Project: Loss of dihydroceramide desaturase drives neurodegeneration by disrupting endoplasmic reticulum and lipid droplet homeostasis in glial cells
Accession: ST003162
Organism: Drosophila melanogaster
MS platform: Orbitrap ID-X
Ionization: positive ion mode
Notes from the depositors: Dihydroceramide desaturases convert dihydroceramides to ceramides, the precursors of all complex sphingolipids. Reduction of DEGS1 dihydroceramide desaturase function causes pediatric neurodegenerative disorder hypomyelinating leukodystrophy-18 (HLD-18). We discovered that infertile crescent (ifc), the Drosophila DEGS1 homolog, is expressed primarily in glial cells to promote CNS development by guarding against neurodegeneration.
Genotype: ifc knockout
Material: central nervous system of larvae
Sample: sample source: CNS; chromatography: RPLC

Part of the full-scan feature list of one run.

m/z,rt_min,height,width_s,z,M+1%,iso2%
998.677,10.55,3.6e5,6,1,65,26
468.441,10.66,3.1e6,8,1,31,5
628.195,10.68,1.1e6,6,1,51,32
656.226,10.68,5.7e5,6,1,51,34
954.651,10.75,3.4e5,6,1,56,20
638.337,11.91,6.1e5,6,1,33,8
621.311,11.91,5.3e5,6,1,38,-
848.528,11.91,3.5e5,6,-,-,-
666.368,11.92,2.5e6,5,1,39,9
708.415,11.92,2.9e6,6,1,43,9
722.431,11.92,2.3e6,6,1,42,10
694.400,11.93,4.9e5,6,1,40,9
540.426,12.00,1.5e6,6,1,34,7
338.342,12.06,3.4e5,10,-,-,-
756.481,12.10,4.5e5,6,1,45,12
782.497,12.52,4.1e5,7,1,47,14
824.528,12.63,7.6e5,6,1,45,14
702.213,12.66,1.2e6,5,1,61,42
730.245,12.66,4.9e5,5,1,64,38
732.481,12.84,4.1e5,7,1,41,12
702.507,12.85,3.9e5,8,1,45,-
503.377,13.03,3.5e5,6,1,26,5
934.640,13.04,8.0e5,5,1,59,21
962.671,13.04,7.3e5,5,1,68,23
850.544,13.04,8.5e5,6,1,47,13
728.522,13.16,3.6e5,13,1,48,-
758.497,13.23,5.7e5,6,1,45,10
850.544,13.30,8.9e5,6,1,49,14
754.538,13.42,1.6e6,8,1,45,13
876.559,13.56,1.5e6,6,1,52,15
678.507,13.56,5.6e5,8,1,40,9
686.475,13.56,4.3e5,6,1,40,9
881.515,13.56,3.4e5,6,1,51,14
698.499,13.71,5.9e5,6,1,47,11
740.546,13.73,5.2e5,6,1,49,14
670.468,13.73,3.3e5,6,1,48,10
784.512,13.74,2.6e6,7,1,46,13
806.494,13.74,3.6e5,7,1,47,13
704.522,13.84,8.8e6,7,1,42,10
712.491,13.84,1.3e6,6,1,45,11
726.504,13.84,4.5e5,6,1,43,12
517.392,13.87,7.5e5,6,1,29,4
562.450,13.87,4.7e5,6,1,34,6
604.497,13.87,4.4e5,6,-,-,-
549.488,13.95,5.3e5,7,1,42,8
831.499,13.95,4.5e5,6,-,-,-
854.575,13.96,3.3e5,6,1,48,13
826.544,13.97,1.5e6,6,1,47,14
809.517,13.97,5.3e5,6,1,47,11
724.514,13.97,5.4e5,5,1,47,12
766.561,13.97,4.3e5,5,1,53,15
696.483,13.97,3.4e5,6,1,49,9
730.538,14.11,3.5e7,7,1,45,12
752.520,14.11,1.8e6,7,1,47,11
928.484,14.11,4.7e5,6,1,47,16
734.496,14.15,7.3e5,8,-,-,-
625.411,14.17,3.6e5,5,1,38,6
735.500,14.17,3.2e5,8,1,23,6
852.559,14.17,2.7e6,13,1,47,14
648.487,14.17,2.3e6,5,1,37,8
603.429,14.17,1.4e6,5,1,35,6
690.534,14.17,9.1e5,5,1,44,-
835.533,14.17,7.0e5,13,1,49,14
575.503,14.17,6.7e5,14,1,45,9
880.591,14.17,4.5e5,12,1,55,-
704.549,14.18,5.0e5,5,1,40,9
554.442,14.19,4.6e5,6,1,33,5
857.515,14.20,5.4e5,13,-,-,-
776.232,14.26,1.2e6,6,1,66,50
804.264,14.26,5.8e5,5,1,65,49
662.476,14.28,3.1e6,7,1,39,12
203.085,14.28,1.0e6,2,1,20,-
203.081,14.28,6.7e5,2,-,-,-
568.457,14.32,1.6e6,7,1,36,6
635.512,14.37,5.8e6,6,1,37,8
657.494,14.37,5.7e5,7,-,-,-
760.512,14.38,6.7e6,7,1,46,13
782.494,14.39,7.7e5,7,1,48,-
756.553,14.47,1.5e7,8,1,48,12
778.535,14.47,6.3e5,7,1,43,-
861.548,14.51,4.6e5,6,1,49,17
883.530,14.51,3.7e5,7,1,55,-
878.575,14.52,2.1e6,6,1,53,15
737.604,14.52,4.7e5,7,1,45,11
601.519,14.52,4.1e5,6,1,45,11
688.491,14.53,1.1e7,6,1,44,10
710.473,14.53,1.0e6,7,1,39,10
576.450,14.61,3.3e5,2,-,-,-
459.387,14.61,4.0e5,5,1,34,4
718.538,14.64,5.7e5,9,1,46,13
766.523,14.65,3.3e5,3,1,36,-
751.335,14.66,3.2e5,8,-,-,-
576.465,14.68,8.8e7,7,1,36,6
618.512,14.68,6.3e7,7,1,40,6
632.528,14.68,5.2e7,7,1,41,8
1083.789,14.68,1.3e7,6,1,60,26
553.390,14.68,1.2e7,9,-,-,-
575.445,14.68,5.4e6,9,-,-,-
569.364,14.68,1.6e6,8,1,34,-
590.481,14.68,9.6e5,7,1,46,8
588.465,14.68,7.1e5,6,-,-,-
555.396,14.68,6.8e5,8,-,-,-
555.385,14.68,5.0e5,9,-,-,-
531.407,14.68,2.3e8,7,1,33,6
1061.807,14.68,2.0e7,5,1,64,26
604.497,14.68,9.9e6,7,1,37,6
646.544,14.68,8.4e5,6,-,-,-
1099.763,14.68,6.6e5,6,1,72,-
1105.844,14.68,3.3e5,6,-,-,-
1106.865,14.69,9.9e6,6,1,70,28
1078.834,14.69,3.9e6,4,1,59,25
589.461,14.69,2.4e6,10,1,40,6
579.465,14.69,1.2e6,7,-,-,-
535.410,14.69,5.2e5,7,1,18,-
345.209,14.69,4.8e5,7,1,27,-
554.393,14.73,4.3e6,8,-,-,-
808.510,14.73,5.6e5,6,1,42,-
786.528,14.74,5.2e6,8,1,45,13
379.336,14.77,3.8e5,5,-,-,-
674.556,14.78,8.3e5,5,1,42,12
564.429,14.80,5.9e6,5,1,33,6
782.569,14.80,2.7e6,13,1,48,13
878.575,14.80,7.6e5,4,1,52,20
659.512,14.80,6.2e5,5,1,35,8
547.403,14.80,5.7e5,5,1,31,6
569.385,14.81,1.4e6,5,1,32,6
585.359,14.81,3.2e5,5,1,36,12
592.460,14.81,7.7e6,5,1,36,6
648.523,14.82,5.9e5,5,1,39,-
591.440,14.82,3.7e5,5,-,-,-
634.507,14.82,1.1e6,5,1,41,8
744.554,14.82,7.4e5,10,1,46,16
714.507,14.86,5.8e6,7,1,44,11
736.489,14.86,6.5e5,7,1,39,10
786.528,15.00,4.5e5,6,1,46,13
392.331,15.01,4.4e5,7,1,32,5
714.507,15.12,6.5e6,6,1,44,10
706.538,15.12,1.9e6,7,1,43,11
736.489,15.12,8.4e5,6,1,45,10
768.577,15.26,8.8e5,5,1,54,14
782.593,15.27,3.2e5,5,1,52,14
726.531,15.27,1.1e6,5,1,46,12
698.499,15.27,7.3e5,6,1,51,12
740.522,15.31,4.7e6,6,1,44,11
854.575,15.31,1.9e6,7,-,-,-
762.504,15.31,4.9e5,6,1,44,16
837.548,15.32,5.6e5,6,1,47,13
790.607,15.33,1.1e6,6,1,52,13
855.578,15.33,8.0e5,6,1,30,7
577.519,15.33,5.1e5,6,1,46,-
839.513,15.33,4.2e5,10,1,54,14
859.530,15.33,3.9e5,8,1,54,18
732.553,15.34,7.8e7,6,1,45,11
754.535,15.34,4.3e6,7,1,46,-
776.591,15.34,1.4e6,5,1,43,11
1464.098,15.34,1.1e6,4,1,94,48
930.499,15.34,5.8e5,9,1,48,14
770.509,15.34,3.5e5,5,1,50,12
756.542,15.36,4.5e5,7,1,15,-
819.658,15.36,3.8e5,6,-,-,-
680.546,15.36,3.3e5,5,-,-,-
545.423,15.43,5.8e5,6,1,34,4
590.481,15.43,5.3e5,6,1,36,4
632.528,15.43,4.4e5,5,1,41,4
908.622,15.50,4.3e5,5,1,50,13
885.546,15.50,4.1e5,6,1,53,20
880.590,15.51,2.2e6,6,1,51,15
664.491,15.51,9.3e5,6,1,42,10
603.535,15.51,5.9e5,5,1,34,10
863.564,15.51,5.2e5,6,1,54,18
758.569,15.52,8.5e7,7,1,48,12
859.689,15.52,4.1e5,6,1,52,-
762.528,15.53,2.4e6,9,-,-,-
845.674,15.53,5.3e5,7,-,-,-
780.551,15.54,4.3e6,9,1,47,12
802.606,15.54,1.5e6,7,1,44,-
816.622,15.54,1.2e6,9,1,46,-
796.525,15.54,3.9e5,8,1,50,16
758.602,15.56,5.7e5,4,-,-,-
763.531,15.56,1.1e6,9,-,-,-
878.282,15.56,4.6e5,5,1,80,66
846.677,15.56,3.2e5,6,-,-,-
850.251,15.57,1.2e6,5,1,81,60
956.515,15.57,4.9e5,10,1,51,-
784.509,15.58,3.5e5,10,-,-,-
865.528,15.59,4.5e5,10,-,-,-
832.507,15.68,4.6e5,11,1,44,15
810.525,15.69,1.9e6,8,1,47,12
603.535,15.69,7.5e5,6,1,42,10
788.543,15.70,2.8e7,6,1,47,13
833.601,15.70,9.5e5,7,-,-,-
1448.067,15.70,4.6e5,5,-,-,-
834.604,15.72,5.0e5,7,1,27,-
1238.842,15.72,3.6e6,5,1,81,36
1210.812,15.72,2.0e6,5,1,82,35
1237.823,15.72,7.0e5,6,-,-,-
1449.071,15.72,3.8e5,5,1,50,-
1478.042,15.73,1.1e6,5,1,88,41
549.488,15.73,9.6e5,6,1,40,12
735.564,15.73,3.7e5,6,1,42,-
690.507,15.74,3.5e7,7,1,41,10
712.489,15.74,1.9e6,9,1,47,11
1380.005,15.74,8.9e5,5,1,86,34
1251.838,15.74,4.3e5,6,1,79,36
777.612,15.74,5.1e5,7,1,64,15
791.627,15.74,4.1e5,7,-,-,-
636.520,15.76,3.3e5,6,1,47,12
734.471,15.77,4.4e5,9,1,43,-
531.408,15.78,1.0e6,2,1,29,-
576.466,15.78,6.7e5,2,1,31,-
806.567,15.84,6.6e5,8,1,53,15
784.585,15.88,1.6e7,9,1,49,14
842.638,15.88,3.7e5,6,1,53,21
828.622,15.89,6.7e5,5,1,55,14
738.504,15.91,2.7e6,14,-,-,-
817.643,15.91,6.0e5,12,1,47,-
1454.018,15.91,4.7e5,6,1,87,41
1432.036,15.92,1.4e6,5,1,84,43
575.503,15.92,9.4e5,11,1,40,8
716.522,15.93,4.0e7,12,1,45,11
739.507,15.93,1.3e6,14,-,-,-
1379.057,15.93,8.8e5,5,1,83,37
803.627,15.93,7.0e5,12,1,51,16
522.524,15.93,5.6e5,6,-,-,-
663.543,15.93,1.6e7,6,1,41,9
685.525,15.95,1.3e6,6,1,37,-
746.569,16.00,1.6e6,7,1,43,12
760.486,16.02,7.1e5,15,-,-,-
700.528,16.02,4.2e5,6,1,42,-
740.511,16.02,3.3e5,14,-,-,-
761.489,16.06,3.5e5,15,-,-,-
559.439,16.15,3.4e5,5,1,32,7
772.585,16.19,6.9e5,7,1,47,14
742.538,16.20,1.5e7,6,1,47,12
764.520,16.20,2.0e6,7,1,43,12
786.502,16.20,6.5e5,7,1,43,12
492.454,16.20,3.4e5,53,1,34,-
702.588,16.25,9.5e5,6,1,46,12
724.570,16.25,5.0e5,6,1,46,10
548.517,16.26,3.2e5,42,-,-,-
534.501,16.28,4.9e5,37,1,35,-
512.504,16.28,7.8e5,6,1,34,6
704.522,16.36,9.7e5,7,1,41,10
734.569,16.44,1.6e6,7,1,45,12
742.538,16.46,4.7e6,6,1,45,12
764.520,16.47,6.6e5,6,1,45,15
730.538,16.54,7.2e5,7,1,52,-
882.606,16.56,3.5e5,6,1,54,19
818.638,16.60,1.1e6,6,1,51,-
784.573,16.60,5.9e5,7,-,-,-
861.705,16.60,3.3e5,6,-,-,-
804.622,16.61,1.2e6,6,1,48,13
867.544,16.61,6.9e5,9,1,46,-
676.527,16.62,9.6e5,6,1,45,10
760.585,16.62,7.3e7,7,1,47,13
782.566,16.62,5.2e6,8,1,49,-
958.530,16.62,4.7e5,8,1,61,14
798.541,16.62,4.5e5,6,1,52,12
850.554,16.62,3.6e5,8,1,52,-
783.068,16.62,3.6e5,6,1,25,-
847.689,16.63,4.5e5,6,1,52,23
951.280,16.65,3.5e5,6,1,49,48
924.269,16.65,1.1e6,5,1,89,68
952.301,16.65,4.1e5,5,1,89,78
812.541,16.75,6.1e5,7,1,48,13
551.632,16.75,5.1e5,12,1,22,-
893.560,16.76,4.4e5,8,1,59,-
790.559,16.77,3.1e6,7,1,48,14
808.582,16.77,3.1e6,7,1,51,14
844.653,16.77,8.6e5,5,1,49,14
830.638,16.77,1.0e6,5,1,47,13
786.600,16.78,4.6e7,7,1,50,14
550.629,16.78,1.2e6,14,-,-,-
692.522,16.79,7.5e5,7,1,43,9
1222.847,16.82,2.4e6,5,1,78,35
1221.828,16.82,7.4e5,5,-,-,-
1194.817,16.82,2.7e6,5,1,82,34
1235.844,16.83,4.8e5,5,1,83,34
1215.746,16.84,3.5e5,5,1,77,36
689.559,16.87,3.5e5,6,1,42,10
702.543,16.88,5.9e5,5,1,43,-
762.502,16.91,8.2e5,10,1,48,12
830.638,16.93,5.5e5,4,1,51,14
740.520,16.94,4.9e6,9,-,-,-
718.537,16.97,1.1e8,7,1,44,11
1436.066,16.97,8.5e6,5,1,89,42
577.519,16.97,3.0e6,7,1,39,9
741.523,16.97,2.2e6,9,-,-,-
805.642,16.97,1.9e6,7,1,45,13
819.658,16.97,1.6e6,7,1,50,15
1458.048,16.97,1.5e6,7,1,94,-
762.574,16.97,4.1e5,6,-,-,-
756.493,16.97,4.0e5,8,-,-,-
719.571,16.97,3.4e5,6,-,-,-
763.595,16.97,1.3e6,7,1,51,-
1460.055,16.99,6.2e5,7,1,34,-
758.569,16.99,3.4e5,9,1,57,-
774.600,16.99,5.2e5,8,1,49,13
742.526,17.00,5.4e5,9,1,17,-
802.490,17.00,4.3e5,9,1,40,-
1462.082,17.07,1.1e6,5,1,101,41
603.535,17.12,1.6e6,6,1,43,11
846.677,17.12,6.7e5,6,1,27,10
744.553,17.12,7.9e7,6,1,46,12
1488.098,17.12,4.5e6,5,1,98,46
831.658,17.12,1.4e6,6,1,55,17
536.165,17.12,3.7e5,6,1,38,-
828.506,17.12,3.3e5,8,1,51,-
789.611,17.13,6.4e5,6,1,54,-
845.674,17.13,1.3e6,6,-,-,-
782.509,17.14,3.8e5,7,1,50,-
766.535,17.15,4.6e6,9,1,48,12
788.517,17.17,9.1e5,11,1,43,13
691.575,17.28,5.2e6,6,1,45,9
728.559,17.29,1.3e7,6,1,48,12
713.557,17.29,6.5e5,7,1,44,-
750.540,17.30,1.4e6,7,1,48,12
772.522,17.30,4.5e5,8,1,48,13
730.619,17.53,3.3e5,6,1,50,13
732.554,17.55,5.7e5,6,1,45,11
998.288,17.57,7.3e5,5,1,95,81
1025.299,17.57,6.2e5,6,1,87,74
540.535,17.62,2.5e6,6,1,39,8
562.517,17.62,4.6e5,5,1,39,9
537.535,17.64,1.2e6,15,1,37,-
624.640,17.64,1.2e6,14,-,-,-
582.593,17.64,6.2e5,17,1,40,-
639.659,17.64,4.1e5,15,-,-,-
625.644,17.67,5.1e5,15,1,21,-
638.656,17.68,9.1e5,14,-,-,-
560.471,17.77,6.2e5,6,-,-,-
788.616,17.79,3.4e6,7,1,49,14
704.558,17.82,1.5e7,6,1,45,11
726.541,17.83,2.3e6,7,1,44,9
748.522,17.83,8.0e5,7,1,41,11
563.540,17.83,3.5e5,6,1,49,12
805.679,17.83,3.3e5,6,1,56,17
791.663,17.83,3.2e5,6,1,55,18
818.590,17.86,3.6e5,7,1,50,15
752.556,18.03,1.7e6,5,1,43,11
774.538,18.03,6.0e5,5,1,47,11
730.574,18.05,1.3e7,6,1,46,11
1476.135,18.07,3.4e5,5,1,105,45
605.550,18.08,4.6e5,6,1,46,11
746.569,18.08,2.3e7,6,1,45,11
769.554,18.08,1.3e6,7,-,-,-
1492.129,18.08,5.3e5,5,1,91,45
847.689,18.08,4.6e5,6,1,51,14
791.627,18.08,3.5e5,6,1,46,15
833.674,18.09,4.9e5,6,1,52,15
768.551,18.10,2.8e6,7,-,-,-
790.533,18.10,8.1e5,8,1,46,12
770.557,18.10,3.4e5,7,1,19,-
772.585,18.15,3.2e5,7,1,54,16
708.511,18.32,1.9e7,7,1,49,12
736.543,18.32,3.1e6,8,-,-,-
721.507,18.32,1.6e6,8,1,47,12
750.558,18.33,3.3e7,7,1,52,14
764.573,18.33,3.2e7,7,1,55,15
685.435,18.33,2.6e6,6,1,46,10
1428.022,18.33,1.5e6,5,1,57,-
1370.956,18.33,1.4e6,5,1,106,48
706.496,18.33,6.6e5,6,-,-,-
1342.925,18.33,3.3e5,4,1,94,49
663.454,18.33,1.1e7,6,1,47,11
680.480,18.33,8.2e6,6,1,46,11
707.491,18.33,1.7e6,7,-,-,-
778.589,18.33,1.5e6,6,1,55,14
1413.003,18.34,3.0e6,5,1,98,49
737.546,18.34,1.7e6,7,1,24,-
1398.987,18.34,4.1e5,6,1,89,44
1427.019,18.35,1.5e6,5,-,-,-
1072.306,18.36,6.7e5,5,1,97,82
1100.318,18.36,3.4e5,5,1,86,64
1099.317,18.38,3.6e5,6,-,-,-
610.184,18.40,5.7e6,6,1,53,34
756.590,18.41,1.4e6,6,1,50,13
730.574,18.68,3.4e5,6,1,43,9
652.671,18.79,2.2e6,8,1,45,11
568.566,18.79,2.2e6,5,1,41,8
565.567,18.79,1.9e6,8,1,38,8
666.687,18.80,1.6e6,8,1,43,11
610.624,18.80,1.2e6,8,1,41,10
590.548,18.80,5.0e5,5,1,39,7
623.620,18.80,3.4e5,7,1,45,10
732.590,18.82,1.2e7,7,1,47,12
754.572,18.83,2.0e6,7,1,44,11
776.554,18.83,7.9e5,8,1,45,11
1173.336,19.04,4.2e5,5,1,104,100
1146.325,19.06,4.5e5,5,1,106,101
758.606,19.07,1.2e6,6,1,46,14
774.600,19.08,1.1e6,6,1,46,12
684.203,19.36,2.3e7,6,1,67,52
712.234,19.37,1.0e6,5,1,56,41
1220.344,19.65,3.2e5,5,1,120,-
1247.355,19.66,3.6e5,5,1,113,-
760.621,19.75,1.3e6,6,1,48,13
680.703,19.78,6.2e5,7,1,49,13
638.656,19.78,3.6e5,9,1,45,10
593.598,19.79,6.0e5,8,1,41,9
